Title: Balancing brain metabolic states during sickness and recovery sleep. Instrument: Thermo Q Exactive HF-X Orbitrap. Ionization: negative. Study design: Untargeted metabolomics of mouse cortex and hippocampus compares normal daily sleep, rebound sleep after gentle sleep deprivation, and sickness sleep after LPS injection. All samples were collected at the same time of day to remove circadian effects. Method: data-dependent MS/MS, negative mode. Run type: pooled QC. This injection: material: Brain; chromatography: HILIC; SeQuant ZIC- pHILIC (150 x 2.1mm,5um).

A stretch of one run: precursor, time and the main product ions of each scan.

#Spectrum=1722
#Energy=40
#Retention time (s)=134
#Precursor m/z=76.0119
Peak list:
(76.0120 100)
(54.1359 4)

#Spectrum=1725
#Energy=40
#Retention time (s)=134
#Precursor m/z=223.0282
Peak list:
(223.0284 100)
(74.9906 14)
(149.0111 8)
(206.9968 5)
(93.0011 3)
(78.9590 2)

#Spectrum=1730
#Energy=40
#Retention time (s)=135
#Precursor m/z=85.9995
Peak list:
(85.9995 100)
(58.0297 1)

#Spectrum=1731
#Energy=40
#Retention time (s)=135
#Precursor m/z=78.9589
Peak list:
(78.9590 100)
(78.9189 4)

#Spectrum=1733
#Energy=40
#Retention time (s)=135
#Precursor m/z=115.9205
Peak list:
(99.9257 100)
(115.9206 46)

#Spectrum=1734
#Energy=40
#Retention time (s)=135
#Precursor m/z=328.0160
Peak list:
(116.9284 100)
(99.9256 4)
(229.9562 3)

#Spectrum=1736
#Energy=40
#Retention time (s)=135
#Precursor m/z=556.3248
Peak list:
(198.1675 100)
(249.1135 99)
(277.9394 93)
(304.2815 88)
(207.1862 87)

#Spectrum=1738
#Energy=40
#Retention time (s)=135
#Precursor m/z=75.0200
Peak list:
(63.8354 100)
(57.2183 92)

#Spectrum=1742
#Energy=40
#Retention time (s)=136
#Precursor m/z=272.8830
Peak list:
(116.9284 100)
(272.8832 23)
(61.9881 14)
(99.9255 3)

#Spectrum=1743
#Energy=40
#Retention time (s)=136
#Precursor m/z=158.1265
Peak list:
(158.1267 100)
(117.9286 5)
(125.9289 3)
(115.0762 2)
(97.0653 2)
(74.0246 2)

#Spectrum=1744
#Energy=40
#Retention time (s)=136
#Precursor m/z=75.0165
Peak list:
(67.4442 100)

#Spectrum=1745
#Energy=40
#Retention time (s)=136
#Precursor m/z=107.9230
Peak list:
(99.9257 100)
(100.9259 15)

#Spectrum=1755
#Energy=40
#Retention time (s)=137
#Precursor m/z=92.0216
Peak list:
(75.9902 100)
(74.9906 24)
(75.9941 13)
(92.0203 11)
(60.9666 6)
(59.9667 5)

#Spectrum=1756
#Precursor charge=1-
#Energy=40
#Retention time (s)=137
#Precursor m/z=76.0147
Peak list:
(76.0121 100)
(70.8567 8)

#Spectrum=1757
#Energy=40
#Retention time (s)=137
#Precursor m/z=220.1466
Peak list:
(220.1472 100)
(205.1233 28)
(148.0528 7)
(202.8513 2)
(55.0361 2)
(55.0470 1)
(133.0659 1)
(173.1008 1)
(96.8809 1)
(134.0689 1)

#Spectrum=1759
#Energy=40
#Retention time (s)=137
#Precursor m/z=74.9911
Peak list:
(68.5203 100)
(63.3023 96)

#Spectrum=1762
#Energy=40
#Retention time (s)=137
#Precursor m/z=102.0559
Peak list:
(102.0558 100)
(73.0293 41)
(100.0401 7)
(75.0939 5)

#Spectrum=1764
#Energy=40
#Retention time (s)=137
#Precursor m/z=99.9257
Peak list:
(99.9257 100)
(58.0296 11)
(85.9437 1)

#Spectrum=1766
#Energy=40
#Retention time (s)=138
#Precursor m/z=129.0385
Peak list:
(129.0387 100)
(85.0294 27)
(68.9956 21)
(58.9936 21)
(85.0657 17)
(59.0136 10)
(98.9383 9)
(57.0343 8)
(99.9690 7)
(120.9646 7)
(78.9371 7)

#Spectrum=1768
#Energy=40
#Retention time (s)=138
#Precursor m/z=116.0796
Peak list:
(99.9257 100)

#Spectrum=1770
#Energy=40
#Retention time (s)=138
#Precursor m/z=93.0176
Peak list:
(74.9907 100)
(76.9875 49)
(73.0115 26)
(65.0395 17)

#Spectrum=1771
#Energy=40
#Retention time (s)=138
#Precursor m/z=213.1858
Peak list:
(213.1859 100)
(119.8659 5)
(55.0018 4)

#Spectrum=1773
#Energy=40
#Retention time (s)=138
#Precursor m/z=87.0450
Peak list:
(87.0451 100)

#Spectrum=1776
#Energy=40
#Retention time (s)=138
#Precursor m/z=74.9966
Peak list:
(75.0087 100)

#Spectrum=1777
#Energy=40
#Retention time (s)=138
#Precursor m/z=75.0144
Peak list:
(299.0937 100)
(120.4289 86)
(174.1314 86)

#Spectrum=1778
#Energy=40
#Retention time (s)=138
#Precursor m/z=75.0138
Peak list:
(232.9375 100)
(1065.0804 71)
(363.4552 68)
(461.5853 62)

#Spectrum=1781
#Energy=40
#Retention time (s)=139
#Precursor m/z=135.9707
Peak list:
(109.9419 100)
(135.9707 31)
(80.9650 3)

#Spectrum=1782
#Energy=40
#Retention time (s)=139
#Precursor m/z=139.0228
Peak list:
(139.0233 100)
(115.9207 41)
(109.0247 39)
(78.9589 13)
(112.9378 7)
(111.0090 6)
(113.9348 5)
(94.9899 4)
(121.8811 4)

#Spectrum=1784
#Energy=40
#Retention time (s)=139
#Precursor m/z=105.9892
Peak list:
(59.9963 100)
(78.9589 57)
(105.9892 12)
(65.0143 6)
(64.0190 4)

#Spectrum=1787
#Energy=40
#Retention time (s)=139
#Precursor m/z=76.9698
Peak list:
(76.9700 100)
(59.9851 17)
(59.9669 2)
(63.9029 1)
(56.7760 1)
(64.1012 1)
(51.1390 1)

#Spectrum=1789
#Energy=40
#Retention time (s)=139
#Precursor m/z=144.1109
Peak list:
(99.9257 100)
(144.1109 27)
(100.9258 5)

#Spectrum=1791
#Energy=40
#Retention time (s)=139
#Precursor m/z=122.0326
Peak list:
(122.0331 100)
(94.0379 52)
(94.0297 40)
(78.9590 32)
(93.0350 15)
(91.9386 15)

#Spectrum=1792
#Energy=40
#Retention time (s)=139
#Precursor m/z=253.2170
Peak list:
(253.2172 100)
(229.3327 12)
(242.2813 5)
(61.1161 4)
(114.4506 4)
(51.1231 4)
(63.6874 4)
(62.4124 3)

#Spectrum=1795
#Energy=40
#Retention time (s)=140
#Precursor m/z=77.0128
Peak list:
(77.0129 100)
(59.9850 97)
(61.9642 7)

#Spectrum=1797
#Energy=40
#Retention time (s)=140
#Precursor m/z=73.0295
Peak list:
(73.0294 100)
(71.0138 1)

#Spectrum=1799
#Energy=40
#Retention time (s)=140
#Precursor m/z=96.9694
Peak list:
(78.9590 100)
(96.9696 17)

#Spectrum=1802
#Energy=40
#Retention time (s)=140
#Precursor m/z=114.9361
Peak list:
(114.9343 100)
(97.9312 21)
(71.0502 5)
(99.9256 1)
(97.0293 1)

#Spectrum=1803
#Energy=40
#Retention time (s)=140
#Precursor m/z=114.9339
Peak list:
(114.9343 100)
(97.9312 19)
(71.0502 5)
(99.9255 1)
(97.0290 1)

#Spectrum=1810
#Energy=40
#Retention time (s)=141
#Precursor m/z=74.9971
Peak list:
(58.2517 100)
(67.1885 98)
(59.5204 95)
(64.5139 94)

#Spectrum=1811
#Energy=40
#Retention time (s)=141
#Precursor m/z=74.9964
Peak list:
(57.6624 100)

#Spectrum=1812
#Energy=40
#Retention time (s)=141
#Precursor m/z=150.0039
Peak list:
(150.0038 100)
(78.9589 63)
(136.0164 9)
(121.0291 4)
(91.0186 3)
(93.0343 3)
(96.9690 2)

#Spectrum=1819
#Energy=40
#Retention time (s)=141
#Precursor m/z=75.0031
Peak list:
(51.7120 100)
(63.9744 100)

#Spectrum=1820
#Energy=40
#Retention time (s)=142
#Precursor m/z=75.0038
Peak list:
(61.4861 100)
(57.2548 99)
(59.0145 97)

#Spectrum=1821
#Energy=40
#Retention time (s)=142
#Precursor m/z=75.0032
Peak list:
(75.0086 100)

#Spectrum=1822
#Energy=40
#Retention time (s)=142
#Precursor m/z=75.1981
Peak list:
(66.7300 100)
(56.2746 88)
(53.1912 82)
(70.5441 82)
(62.2392 81)
(68.5558 81)
(61.3579 80)
(65.7700 78)
(64.4873 78)
(64.8402 76)
(70.3833 75)
(55.4392 75)
(63.8462 74)
(60.9515 71)
(50.4003 71)
(54.9523 69)
(67.0344 68)
(58.9652 68)

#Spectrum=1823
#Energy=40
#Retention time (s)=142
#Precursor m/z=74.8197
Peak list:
(53.5958 100)
(71.1754 99)
(60.3403 92)

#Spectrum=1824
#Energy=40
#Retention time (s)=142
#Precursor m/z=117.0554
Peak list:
(99.9256 100)
(100.9255 4)

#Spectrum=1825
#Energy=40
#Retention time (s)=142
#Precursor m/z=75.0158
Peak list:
(59.9670 100)

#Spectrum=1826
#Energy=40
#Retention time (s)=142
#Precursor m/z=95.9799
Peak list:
(77.9695 100)
(95.9801 36)
(78.9589 18)

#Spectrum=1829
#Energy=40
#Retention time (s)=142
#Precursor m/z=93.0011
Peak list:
(74.9907 100)
(76.9875 42)
(93.0014 37)
(73.0115 23)
(65.0395 16)

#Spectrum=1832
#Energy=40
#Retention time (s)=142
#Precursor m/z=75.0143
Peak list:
(70.9307 100)
(64.9134 86)
(70.9053 84)

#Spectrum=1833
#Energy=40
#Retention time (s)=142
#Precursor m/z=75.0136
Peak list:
(72.8176 100)
(60.7709 95)

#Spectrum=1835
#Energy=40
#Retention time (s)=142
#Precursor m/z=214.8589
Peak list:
(197.8565 100)
(214.8592 68)
(114.9340 37)
(116.9283 34)
(99.9257 4)

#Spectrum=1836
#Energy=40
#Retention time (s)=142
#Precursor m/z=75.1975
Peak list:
(60.2820 100)
(52.9388 96)
(64.1217 95)

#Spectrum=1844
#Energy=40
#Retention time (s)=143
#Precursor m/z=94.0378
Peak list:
(94.0377 100)
(76.9699 70)
(66.0348 9)
(75.9901 5)

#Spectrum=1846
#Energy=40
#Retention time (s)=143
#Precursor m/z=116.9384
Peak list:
(99.9257 100)

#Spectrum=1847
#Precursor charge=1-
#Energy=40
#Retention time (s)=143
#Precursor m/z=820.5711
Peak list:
(255.2328 100)
(78.9591 76)
(281.2479 71)
(125.0003 44)
(152.9954 11)
(96.9461 11)
(197.2244 11)

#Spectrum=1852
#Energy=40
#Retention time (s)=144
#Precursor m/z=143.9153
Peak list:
(99.9257 100)
(143.9155 11)

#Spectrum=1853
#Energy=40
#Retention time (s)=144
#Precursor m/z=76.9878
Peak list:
(59.9850 100)
(59.9672 14)
(74.9904 9)
(65.2505 6)

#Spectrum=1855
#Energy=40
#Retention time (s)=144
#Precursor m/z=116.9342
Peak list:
(99.9257 100)

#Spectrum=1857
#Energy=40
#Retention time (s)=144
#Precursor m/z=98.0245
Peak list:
(98.0246 100)
(70.0295 2)
(70.1604 2)

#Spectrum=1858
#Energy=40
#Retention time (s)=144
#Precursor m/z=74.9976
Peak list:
(68.3277 100)
(65.0174 92)
(52.6022 79)

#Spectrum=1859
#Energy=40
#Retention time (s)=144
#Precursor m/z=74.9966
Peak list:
(57.8269 100)
